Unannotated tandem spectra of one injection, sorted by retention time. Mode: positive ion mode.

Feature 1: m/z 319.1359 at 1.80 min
Product m/z,Int.
195.1026,12
229.8561,3
236.1554,3
252.9857,9
260.1012,15
261.1343,35
303.1339,4
304.1477,6
311.2047,11
319.1363,100

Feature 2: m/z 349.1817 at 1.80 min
Product m/z,Int.
135.0925,7
159.0766,9
201.1080,9
212.0926,4
233.0994,11
234.0702,5
325.1307,3
327.1522,3
328.1591,9
330.1675,8
349.1774,100

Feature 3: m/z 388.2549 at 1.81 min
Product m/z,Int.
109.0983,41
133.0909,72
149.0196,51
149.1318,53
182.9755,61
216.9817,34
229.9835,64
261.0715,57
273.1515,75
305.1213,46
348.0033,27
369.2478,54
371.2286,100
372.2428,50

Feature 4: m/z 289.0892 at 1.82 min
Product m/z,Int.
125.0963,8
150.0085,7
176.0587,4
177.0385,7
287.0641,3
289.0880,100

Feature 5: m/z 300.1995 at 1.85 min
Product m/z,Int.
97.0629,22
126.0907,11
133.0836,19
177.1116,16
217.0931,11
224.0684,17
239.2391,8
244.9600,9
257.2432,20
258.2458,19
275.2546,8
283.1758,100
284.1844,11
300.1977,15

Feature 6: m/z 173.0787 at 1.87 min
Product m/z,Int.
78.9994,16
126.9953,16
131.9270,12
133.0555,14
156.0939,9
162.0147,13
167.9512,12
173.0785,100

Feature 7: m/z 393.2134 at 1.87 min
Product m/z,Int.
136.0742,6
149.0232,4
167.0338,8
268.1752,6
303.1011,4
323.9974,5
329.8115,2
331.1888,3
347.1885,13
349.2940,2
366.1613,5
370.2070,3
391.0990,4
393.2091,100

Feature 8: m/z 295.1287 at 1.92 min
Product m/z,Int.
120.0794,85
121.0989,27
130.0479,28
136.0812,28
166.0863,100
167.0826,22
215.0334,23
231.0957,23
232.0941,42
245.1053,17
255.2389,31
273.1228,25
276.1380,17
281.1168,25

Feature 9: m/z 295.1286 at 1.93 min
Product m/z,Int.
120.0825,15
136.0746,26
158.9749,16
159.1196,12
166.0880,100
167.0849,17
167.0995,16
174.1124,12
186.0869,18
207.1771,13
232.0969,20
235.0912,15
276.2117,23
295.1324,90

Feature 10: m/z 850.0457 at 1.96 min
Product m/z,Int.
227.9306,6
236.9626,5
256.9691,5
319.9514,6
339.9374,7
411.9441,5
451.9646,6
483.9318,5
565.9784,5
675.9843,23
693.9833,9
808.0009,100
809.0020,20
850.0457,28

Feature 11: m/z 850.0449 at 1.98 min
Product m/z,Int.
227.9287,6
247.9316,5
318.9203,5
359.9360,5
523.9501,8
543.9528,8
544.9578,5
563.9736,9
655.9726,6
675.9849,18
808.0005,100
809.0070,22
810.0183,5
850.0481,56

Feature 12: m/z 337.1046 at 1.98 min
Product m/z,Int.
90.0667,2
133.0468,7
182.1480,2
183.0835,7
199.1171,6
202.0457,6
239.1311,9
313.1368,4
314.1430,3
329.1910,1
333.1818,7
335.1700,11
335.2483,5
337.1078,100

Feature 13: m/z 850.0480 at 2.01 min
Product m/z,Int.
227.9202,4
325.1831,4
411.9440,4
471.9628,4
543.9539,6
563.9639,9
564.9773,6
583.9565,4
655.9745,4
675.9820,18
676.9653,6
807.9980,100
808.9998,24
850.0453,38

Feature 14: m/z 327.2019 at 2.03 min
Product m/z,Int.
85.1050,51
89.0581,45
103.0415,94
133.0872,51
177.1122,37
215.0421,36
230.1471,45
247.1464,40
261.1296,43
267.2625,34
269.1483,38
280.1654,100
285.2796,41
325.2437,42

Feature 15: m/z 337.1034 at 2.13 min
Product m/z,Int.
120.0820,7
140.0657,7
145.0192,4
182.0187,10
195.1425,6
204.1782,6
221.0591,6
233.0671,7
233.1869,6
277.0906,5
292.0093,5
313.1395,6
335.1064,12
337.1050,100

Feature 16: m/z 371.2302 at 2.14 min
Product m/z,Int.
133.0981,23
140.0515,15
177.1139,22
211.9579,13
255.1178,13
303.0847,15
309.1489,21
310.1407,18
323.1356,14
327.1870,18
355.1906,33
369.1092,15
369.2958,14
371.2314,100

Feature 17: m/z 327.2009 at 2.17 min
Product m/z,Int.
89.0602,23
105.0772,24
133.0874,84
170.1169,20
177.1150,80
178.1150,23
182.0895,17
219.1317,17
235.1063,16
265.1279,19
305.1869,20
309.1955,18
311.1354,100
325.1616,27

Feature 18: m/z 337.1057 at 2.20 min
Product m/z,Int.
187.0873,5
187.1074,5
203.0141,4
277.0221,5
279.1068,5
292.1856,3
301.1818,4
307.2204,5
311.1857,5
317.1906,4
326.9126,4
329.2071,13
335.2058,9
337.1078,100

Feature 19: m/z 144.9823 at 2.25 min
Product m/z,Int.
121.9641,48
144.9849,100

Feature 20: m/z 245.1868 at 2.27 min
Product m/z,Int.
85.9500,6
86.0932,9
187.0404,8
188.0613,9
198.1207,7
209.0838,6
209.1165,11
209.1504,8
211.1323,12
227.1786,5
229.1335,6
240.9670,10
243.1311,5
245.1883,100

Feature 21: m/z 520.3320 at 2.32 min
Product m/z,Int.
135.0903,8
165.1398,8
187.9799,8
221.1408,14
238.9557,21
265.1591,7
289.1794,8
321.9239,12
342.9307,9
459.2740,11
503.3015,72
504.3063,20
518.3068,7
520.3264,100

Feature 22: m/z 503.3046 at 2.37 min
Product m/z,Int.
110.0684,12
131.0716,12
133.0840,37
177.1117,32
225.1466,11
279.1516,9
329.2023,11
371.2181,15
415.2556,11
416.9012,14
468.2451,11
487.2306,9
501.1900,10
503.3053,100

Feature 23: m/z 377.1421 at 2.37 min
Product m/z,Int.
219.0760,8
247.1570,8
260.1038,8
262.1396,8
313.2081,8
319.1397,24
330.9973,8
332.2109,7
345.1239,8
355.1827,8
361.2485,7
362.9825,7
375.1939,9
377.1423,100

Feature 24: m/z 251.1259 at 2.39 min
Product m/z,Int.
112.0025,40
115.0728,60
133.0940,100
139.0058,24
153.0834,65
159.0720,71
161.0864,52
163.0981,95
232.0750,19
248.1179,80

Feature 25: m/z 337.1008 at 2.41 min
Product m/z,Int.
86.0950,8
121.0264,8
171.1122,12
248.1470,7
254.0732,6
260.1095,7
279.1465,10
284.1844,11
319.2883,7
321.1301,6
321.2143,11
335.1668,7
335.2578,8
337.0997,100

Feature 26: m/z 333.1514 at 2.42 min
Product m/z,Int.
95.0903,8
133.1001,6
149.0616,23
150.0603,7
151.1000,7
199.1059,5
205.0839,7
250.0541,7
252.9923,6
315.1893,10
328.0724,7
331.0316,6
331.2130,10
333.1556,100

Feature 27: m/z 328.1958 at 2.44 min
Product m/z,Int.
175.0366,37
185.1682,33
197.1362,47
249.1501,39
251.0063,33
267.0927,33
269.1210,51
283.1655,64
285.2890,52
293.0704,29
311.0948,43
311.1787,100
312.0762,34
328.1992,60

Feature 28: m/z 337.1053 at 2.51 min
Product m/z,Int.
119.0555,39
120.0870,100
133.0953,79
159.0874,82
171.1047,79
175.0325,30
221.0998,71
257.2455,69
277.0600,59
294.0141,63
335.1629,84

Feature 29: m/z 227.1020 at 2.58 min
Product m/z,Int.
95.0808,13
108.0930,12
119.0048,17
121.0962,13
123.1202,20
135.1137,11
163.0259,20
168.9449,14
169.0792,11
189.0468,24
191.1769,15
205.0853,58
207.0470,16
227.1034,100

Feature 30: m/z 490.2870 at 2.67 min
Product m/z,Int.
89.0593,8
103.0404,22
133.0880,17
175.0969,11
177.1151,6
191.0814,6
198.0800,6
221.1409,11
235.1199,13
263.1497,6
455.2301,7
473.2559,63
474.2617,17
490.2851,100

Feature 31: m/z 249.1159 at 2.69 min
Product m/z,Int.
129.0419,12
159.0883,23
161.0651,13
161.0973,19
187.0745,18
189.0490,15
190.0882,10
198.1181,11
204.0708,10
221.1256,11
227.1035,19
233.0558,13
234.0744,9
249.1140,100

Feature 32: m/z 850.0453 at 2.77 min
Product m/z,Int.
173.9880,3
230.1195,3
245.9405,5
319.9292,5
411.9411,4
431.9407,6
451.9502,7
461.0000,5
543.9559,4
675.9835,5
695.9852,3
808.0031,100
809.0115,12
850.0479,35

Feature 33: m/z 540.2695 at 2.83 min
Product m/z,Int.
175.9804,5
181.0537,7
215.1462,5
228.9023,4
237.1163,5
245.9467,5
248.9984,6
249.8975,6
365.0639,5
481.2593,55
482.2584,24
507.5146,5
519.2692,5
540.2704,100

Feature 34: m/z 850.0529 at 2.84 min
Product m/z,Int.
167.0827,6
187.0982,5
236.9655,8
359.9417,5
471.9632,5
543.9571,8
563.9670,9
655.9959,7
675.9828,9
695.9890,5
808.0054,100
809.0151,14
809.9952,9
850.0525,30

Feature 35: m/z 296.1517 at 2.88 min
Product m/z,Int.
89.0572,44
107.0712,25
110.0666,12
133.0865,100
139.1065,13
169.0514,14
171.1332,14
173.1319,14
181.0528,11
235.1665,12
257.2479,11
265.2632,13
278.1160,13
279.1376,21

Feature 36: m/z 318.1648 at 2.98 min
Product m/z,Int.
89.0629,56
107.0730,22
117.0889,13
133.0877,100
135.0829,14
155.1002,29
177.1162,44
217.2018,15
221.1380,26
253.1484,17
271.1675,12
280.0660,14
283.1716,18
301.0471,16

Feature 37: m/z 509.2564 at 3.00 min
Product m/z,Int.
117.0505,12
143.0416,13
181.0485,35
199.0585,12
212.1846,14
239.0824,12
267.1559,90
268.1598,14
280.0830,11
309.0548,12
337.1698,14
408.1912,12
488.2990,12
509.2574,100

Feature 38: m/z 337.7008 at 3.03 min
Product m/z,Int.
89.0592,33
133.0883,100
177.1123,47
180.0744,18
188.0974,24
189.0456,22
196.0850,37
199.0818,21
233.0738,40
283.1824,20
284.1357,16
287.1512,19
329.1492,28
329.1960,36

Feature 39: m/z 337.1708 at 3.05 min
Product m/z,Int.
84.0815,56
89.0591,100
109.0232,40
133.0843,48
166.0833,44
169.0683,55
173.0607,53
173.0745,45
209.0706,44
234.0796,42
289.9215,40
303.1003,53
319.1656,62
325.1062,45

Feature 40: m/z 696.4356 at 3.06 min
Product m/z,Int.
89.0601,9
133.0848,10
177.1118,11
183.0810,2
209.1170,2
221.1359,3
309.1914,5
327.2032,3
353.2270,2
635.3829,3
679.4008,16
680.4054,4
693.3553,2
696.4297,100

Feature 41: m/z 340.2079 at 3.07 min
Product m/z,Int.
89.0602,63
102.0646,9
107.0679,11
133.0861,100
135.0887,13
156.0497,8
177.1086,54
195.1191,8
219.1268,8
221.1308,15
239.1541,13
283.1678,12
319.1236,9
338.1031,10

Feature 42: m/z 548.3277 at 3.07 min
Product m/z,Int.
115.9644,18
133.0760,19
133.0927,18
177.0963,26
177.1165,38
178.1119,16
202.9611,20
223.1571,17
279.0702,20
353.2057,16
503.2892,17
517.3039,19
531.2930,100
532.3171,20

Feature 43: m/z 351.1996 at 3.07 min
Product m/z,Int.
87.0412,34
89.0592,100
102.0627,21
103.0396,37
133.0853,79
161.0461,24
177.1051,37
177.1287,23
283.1752,33
287.1542,25
310.0942,39
315.1969,23
329.0091,24
349.1942,22

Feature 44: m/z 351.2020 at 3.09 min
Product m/z,Int.
87.0463,12
89.0593,41
90.0644,13
103.0421,11
133.0867,100
177.1158,39
179.1245,15
188.1015,23
197.1327,10
210.1167,25
221.1395,52
236.1424,11
266.9990,10
283.1786,10

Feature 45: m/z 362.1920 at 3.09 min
Product m/z,Int.
89.0617,30
133.0856,37
163.0723,18
167.0584,12
173.1433,14
175.1008,14
177.1140,23
192.9932,10
210.1140,13
221.1310,10
265.1579,19
281.0721,10
355.7004,10
362.1888,100

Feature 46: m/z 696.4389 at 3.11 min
Product m/z,Int.
101.0590,10
121.1055,10
133.0836,50
169.0894,12
177.1143,16
221.1361,15
239.1504,13
354.2187,11
398.2421,10
461.4309,11
679.3887,23
693.3982,13
694.3820,17
696.4453,100

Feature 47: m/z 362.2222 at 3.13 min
Product m/z,Int.
89.0616,55
90.0655,9
131.0683,16
133.0875,100
134.0872,10
177.1105,70
178.1214,14
221.1406,8
239.1438,14
249.0885,8
265.1565,8
284.1815,8
309.1877,14
327.2192,13

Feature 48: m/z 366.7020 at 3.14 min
Product m/z,Int.
103.0775,19
155.1017,16
179.0006,19
195.0932,16
195.1179,17
207.0466,19
209.1088,17
249.0889,19
253.1638,24
269.1718,22
289.1414,17
364.2157,19
365.1340,100
365.1871,27

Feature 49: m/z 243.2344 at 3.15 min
Product m/z,Int.
95.0871,34
103.0779,16
117.0906,19
127.0767,19
159.9618,19
165.1197,10
177.9745,14
181.1237,14
198.1297,7
198.1841,100
227.1311,18
237.1061,11
243.2374,26

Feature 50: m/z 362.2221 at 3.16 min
Product m/z,Int.
85.0302,8
87.0413,9
89.0601,52
90.0627,11
117.0815,9
133.0866,100
174.0879,11
175.1047,10
177.1100,71
195.1164,11
201.1001,8
221.1339,24
265.1662,9
327.2025,19

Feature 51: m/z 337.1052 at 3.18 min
Product m/z,Int.
137.0592,10
192.0999,8
250.8469,3
271.0921,11
317.1754,9
319.2187,6
335.1808,3
337.1084,100

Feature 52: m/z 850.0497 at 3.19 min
Product m/z,Int.
227.9258,4
249.0659,4
249.1534,5
340.9600,4
431.9495,4
543.9670,6
655.9736,5
675.9851,25
808.0045,100
809.0043,23
810.0050,4
847.4422,10
848.4583,11
850.0464,37

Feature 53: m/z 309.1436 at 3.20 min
Product m/z,Int.
120.0779,2
163.1141,2
209.1594,3
227.1251,3
265.1529,2
267.0855,2
273.1200,3
273.1630,2
291.1305,81
291.2543,2
292.1346,9
293.1314,2
307.1588,4
309.1430,100

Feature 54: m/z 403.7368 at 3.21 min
Product m/z,Int.
88.0481,17
89.0613,43
91.0632,17
107.0720,22
133.0860,100
166.0957,17
175.0991,16
177.1071,46
191.0944,23
195.0933,24
239.1481,18
283.1946,20
371.2273,17
402.2122,27

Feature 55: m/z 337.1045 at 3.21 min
Product m/z,Int.
89.0600,15
114.1357,8
173.0827,39
181.1214,11
208.0028,11
215.1004,11
239.1716,10
245.1304,8
305.7298,8
315.1305,7
317.0609,11
335.1420,8
335.1796,17
337.1072,100

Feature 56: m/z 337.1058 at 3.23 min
Product m/z,Int.
166.0765,7
173.0822,36
174.0880,6
191.0844,8
239.1510,6
239.2374,8
278.1503,6
301.1573,8
313.2324,7
315.0853,6
318.2545,11
335.1934,20
335.2478,7
337.1050,100

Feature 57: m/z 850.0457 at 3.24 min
Product m/z,Int.
127.0681,7
173.0762,8
256.1832,7
281.1355,8
391.9572,7
431.9428,7
543.9444,12
566.9653,7
655.9648,9
675.9501,14
807.9981,100
808.9611,12
809.0019,26
847.4616,8

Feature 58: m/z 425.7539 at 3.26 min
Product m/z,Int.
89.0604,19
103.0398,16
133.0851,100
144.0739,19
177.1134,33
219.1410,12
221.1332,11
283.1223,12
309.1914,10
362.7313,10
371.2265,12
407.1880,13
417.2394,11
418.2332,11

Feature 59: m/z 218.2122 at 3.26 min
Product m/z,Int.
116.9651,18
119.0848,53
121.1010,47
126.9780,100
141.8587,18
153.0786,40
183.0921,11
191.1969,45
194.9933,51
201.1102,49
201.1828,47
202.1132,49
213.9756,52

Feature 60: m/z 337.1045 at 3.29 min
Product m/z,Int.
129.0876,11
133.0905,11
184.1091,13
208.0896,15
219.0409,12
229.1536,11
230.0802,19
243.1694,22
278.1421,17
295.2127,18
302.1705,19
311.1912,12
320.0681,15
337.1070,100

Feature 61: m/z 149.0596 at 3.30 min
Product m/z,Int.
105.0313,13
149.0614,100

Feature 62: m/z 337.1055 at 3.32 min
Product m/z,Int.
127.0790,12
140.1361,5
177.1028,11
220.2136,6
229.0440,7
259.1638,6
274.1751,6
276.2129,9
289.1054,7
297.0012,5
303.2165,6
310.0988,7
319.1883,8
337.1056,100

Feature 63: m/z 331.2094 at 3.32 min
Product m/z,Int.
133.0844,9
136.0867,9
149.0571,15
150.0571,10
215.0660,8
245.1162,14
249.0923,7
279.2062,20
281.0883,7
301.0809,12
314.1600,7
327.9402,7
329.1837,8
331.2072,100

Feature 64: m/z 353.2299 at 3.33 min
Product m/z,Int.
89.0622,53
97.0674,64
133.0829,87
178.1286,87
207.1062,39
208.1127,52
213.1138,60
257.1613,75
267.2316,37
334.3152,69
337.1214,38
344.9308,40
351.1680,54
351.2223,100

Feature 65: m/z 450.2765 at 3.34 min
Product m/z,Int.
89.0586,58
103.0403,12
131.0682,11
133.0865,81
163.0938,8
177.1128,100
178.1220,9
199.1274,14
219.1283,10
240.1518,9
283.1723,12
284.1747,10
309.1939,9
415.2796,8

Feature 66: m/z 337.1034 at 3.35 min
Product m/z,Int.
93.0618,8
105.0673,10
133.0887,7
161.0494,6
173.0727,9
175.0956,11
210.0227,7
233.0977,12
319.2795,7
328.0182,9
329.1986,7
335.1601,16
335.1885,12
337.1032,100

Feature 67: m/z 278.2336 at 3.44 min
Product m/z,Int.
107.0673,5
149.0219,7
186.1850,20
187.0780,5
189.0405,6
231.2149,5
232.1725,13
233.1855,5
237.0868,5
243.1720,6
247.1316,7
254.0409,4
255.0729,4
278.2340,100

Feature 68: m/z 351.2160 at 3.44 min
Product m/z,Int.
135.0788,7
183.0756,7
207.0312,6
235.0930,7
273.1515,5
287.1258,5
293.1386,5
294.1750,5
317.1493,5
327.1676,8
332.1910,5
349.1208,5
349.2019,8
351.2119,100

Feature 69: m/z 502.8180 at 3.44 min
Product m/z,Int.
89.0622,40
124.0829,11
133.0917,100
164.1110,17
175.1102,10
177.1198,44
199.1145,11
221.1571,12
283.1863,9
296.2022,10
309.1806,9
330.1269,9
347.1833,9
453.2139,14

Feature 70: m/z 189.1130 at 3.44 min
Product m/z,Int.
111.0804,18
143.0698,13
171.0972,20
172.0748,14
173.1142,14
189.1143,100

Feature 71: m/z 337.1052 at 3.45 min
Product m/z,Int.
99.0135,52
139.0617,45
162.8359,50
165.1141,46
170.0809,39
189.1168,54
211.0863,49
222.0851,42
240.1318,53
273.1270,48
283.1756,44
303.1910,40
335.1732,100
335.2281,40

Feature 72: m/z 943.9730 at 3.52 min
Product m/z,Int.
169.1000,9
171.1070,8
193.1260,16
195.1070,12
221.1241,10
231.1361,9
237.1561,9
251.0965,13
293.1772,8
402.1552,9
455.3160,9
457.2466,12
629.3920,9
943.9819,100

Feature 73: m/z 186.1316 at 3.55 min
Product m/z,Int.
123.1103,10
125.0934,18
144.9589,16
151.1082,9
161.9728,20
162.0989,8
163.1154,100
163.9631,22
170.0587,28
181.1245,21
186.1309,39

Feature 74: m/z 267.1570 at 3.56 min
Product m/z,Int.
139.1506,22
153.1041,33
164.1167,18
191.1054,43
204.1491,17
207.1738,38
217.1901,17
239.0612,28
245.0446,7
248.2004,11
249.1861,19
261.0853,30
267.1534,100

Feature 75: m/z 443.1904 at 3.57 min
Product m/z,Int.
93.0671,14
95.0479,12
117.0560,10
131.0646,11
133.0913,10
139.1163,11
147.1004,10
177.0976,10
192.1050,10
240.0606,13
323.2191,11
409.2211,12
441.3015,12
443.1857,100

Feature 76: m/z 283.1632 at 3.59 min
Product m/z,Int.
97.1034,52
133.0616,52
153.1253,49
157.0943,54
171.1350,42
221.1196,50
223.1293,47
228.9837,45
248.2443,47
249.1883,37
256.1547,50
265.1807,73
265.2521,100
267.0154,43

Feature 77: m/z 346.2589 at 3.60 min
Product m/z,Int.
103.0389,28
123.0787,19
173.1181,20
212.1272,15
232.1507,19
239.0593,16
245.1478,15
280.0522,16
286.2088,14
293.2096,16
307.0097,16
317.1925,14
321.1077,15
346.2546,100

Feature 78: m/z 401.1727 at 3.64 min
Product m/z,Int.
95.0458,9
133.0896,7
161.0597,9
187.0704,9
203.0621,8
207.0628,8
231.0858,18
237.1450,9
241.2078,9
303.1188,8
318.2025,7
339.1307,8
366.2575,8
401.1734,100

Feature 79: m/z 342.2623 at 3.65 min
Product m/z,Int.
109.0696,28
123.0816,30
127.0765,20
141.1592,20
163.0755,100
179.0689,24
187.1018,24
227.1270,21
227.1618,24
251.1593,27
322.1899,19
324.2105,28
340.0453,23
342.2625,76

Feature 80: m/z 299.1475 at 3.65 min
Product m/z,Int.
97.1014,11
167.0722,11
170.1648,10
199.0652,11
240.2432,9
247.2371,6
257.2435,21
261.0004,10
265.1358,7
270.0670,9
272.1549,9
297.1787,8
297.2359,7
299.1445,100

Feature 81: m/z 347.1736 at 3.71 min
Product m/z,Int.
111.0472,20
129.0542,33
147.0707,22
155.1035,10
157.0966,12
173.1168,11
182.0689,16
201.1119,100
202.1169,19
219.1211,12
277.0968,10
329.1667,30
329.2201,11
347.1754,17

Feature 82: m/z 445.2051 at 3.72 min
Product m/z,Int.
133.0842,12
195.1039,24
200.1237,15
265.1661,25
311.1987,14
321.1260,14
385.1707,33
409.1495,11
412.2417,21
427.1851,16
428.2113,13
429.2005,20
443.2226,17
445.2000,100

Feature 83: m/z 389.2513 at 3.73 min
Product m/z,Int.
97.0643,23
149.0251,47
155.0671,15
241.1805,19
278.0631,16
279.0590,16
291.0942,14
299.0489,16
321.1220,13
334.2377,14
371.2206,14
373.1931,29
380.2061,14
389.2495,100

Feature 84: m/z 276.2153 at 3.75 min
Product m/z,Int.
87.0439,10
169.1185,6
170.1333,9
171.1399,7
179.1106,6
182.1302,7
195.1072,2
203.0703,5
239.1659,5
240.9625,7
276.2170,100

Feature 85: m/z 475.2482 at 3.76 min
Product m/z,Int.
89.0625,37
103.0443,16
133.0858,100
155.1020,18
161.1213,15
177.1143,98
190.1167,15
199.1333,17
212.1337,17
221.1376,30
295.1386,14
327.2087,27
353.2143,19
475.2530,48

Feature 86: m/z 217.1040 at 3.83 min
Product m/z,Int.
135.0866,19
137.0941,22
192.9763,13
202.1233,14
214.0108,19
217.1031,100

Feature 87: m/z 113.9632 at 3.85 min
Product m/z,Int.
113.0565,30
113.0932,20
114.0909,100

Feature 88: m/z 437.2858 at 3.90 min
Product m/z,Int.
89.0611,42
102.0694,25
117.0905,24
133.0861,78
177.1107,77
181.0488,25
188.1062,29
276.1634,22
305.0113,25
327.1966,22
393.2182,38
435.2355,51
435.2852,40
437.2849,100

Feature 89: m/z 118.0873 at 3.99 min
Product m/z,Int.
100.0436,18
118.0877,100

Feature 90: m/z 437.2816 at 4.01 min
Product m/z,Int.
125.0937,32
163.0945,22
205.0873,23
230.9937,18
294.8246,24
301.1529,16
322.1720,19
399.2477,23
412.1800,32
419.2676,59
435.1776,22
435.2302,37
435.2805,69
437.2850,100

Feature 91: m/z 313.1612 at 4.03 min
Product m/z,Int.
105.0295,20
125.0944,13
159.1150,23
173.1233,25
209.1274,19
212.1987,100
213.1631,22
233.0679,12
294.2018,12
295.2277,18
297.1946,20
299.0947,16
303.1860,22
311.1902,25

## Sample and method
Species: Homo sapiens
Instrument: maXis
Preparation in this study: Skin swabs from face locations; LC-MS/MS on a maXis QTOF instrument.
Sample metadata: treatment: Colgate facial cleanser; time: day 14, 84 hours after use; material: facial skin swab
Title: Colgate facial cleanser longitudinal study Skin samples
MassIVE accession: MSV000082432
